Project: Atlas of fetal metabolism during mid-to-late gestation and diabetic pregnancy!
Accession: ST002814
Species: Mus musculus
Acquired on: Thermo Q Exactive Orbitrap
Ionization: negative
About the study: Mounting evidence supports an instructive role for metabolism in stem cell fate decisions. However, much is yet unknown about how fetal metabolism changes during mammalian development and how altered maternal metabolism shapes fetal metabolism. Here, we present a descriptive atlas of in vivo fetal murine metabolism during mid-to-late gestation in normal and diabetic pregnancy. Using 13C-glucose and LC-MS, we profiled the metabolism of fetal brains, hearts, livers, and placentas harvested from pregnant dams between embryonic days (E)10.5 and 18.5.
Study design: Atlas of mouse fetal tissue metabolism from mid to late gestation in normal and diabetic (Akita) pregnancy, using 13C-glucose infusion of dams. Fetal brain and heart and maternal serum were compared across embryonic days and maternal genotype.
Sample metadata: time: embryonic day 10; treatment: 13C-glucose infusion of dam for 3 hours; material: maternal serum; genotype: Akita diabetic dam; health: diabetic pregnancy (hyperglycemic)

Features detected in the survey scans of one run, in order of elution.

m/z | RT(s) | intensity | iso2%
216.9269 | 611 | 8.7e4 | -
427.0041 | 611 | 6.7e4 | -
308.0561 | 611 | 6.3e4 | -
172.9563 | 611 | 6.3e4 | -
122.9658 | 611 | 6.1e4 | -
236.0223 | 611 | 6.0e4 | -
158.9423 | 611 | 5.6e4 | -
176.9342 | 611 | 5.5e4 | -
254.9118 | 611 | 5.1e4 | -
136.9604 | 611 | 5.0e4 | -
90.0261 | 611 | 4.1e4 | -
205.0337 | 611 | 4.1e4 | -
182.9952 | 611 | 4.0e4 | -
184.8924 | 611 | 3.3e4 | -
180.9506 | 611 | 2.8e4 | -
448.9859 | 611 | 2.5e4 | -
130.0493 | 611 | 2.4e4 | -
259.0121 | 611 | 2.2e4 | -
188.9378 | 611 | 2.1e4 | -
94.9687 | 611 | 2.0e4 | -
140.9765 | 611 | 1.7e4 | -
278.9186 | 611 | 1.6e4 | -
116.9268 | 611 | 1.6e4 | -
292.9227 | 611 | 1.6e4 | -
238.9089 | 611 | 1.6e4 | -
99.0067 | 611 | 1.5e4 | -
259.9969 | 611 | 1.3e4 | -
141.0176 | 611 | 1.1e4 | -
611.1415 | 615 | 4.3e5 | 11
351.0553 | 615 | 3.2e5 | 17
305.0675 | 615 | 9.1e4 | -
257.9905 | 615 | 7.7e4 | -
261.0007 | 615 | 7.3e4 | -
175.0230 | 615 | 7.0e4 | -
459.0633 | 615 | 5.3e4 | -
186.9635 | 615 | 4.9e4 | -
288.9486 | 615 | 4.8e4 | -
210.9708 | 615 | 4.6e4 | -
433.0102 | 615 | 4.1e4 | -
354.0652 | 615 | 3.6e4 | -
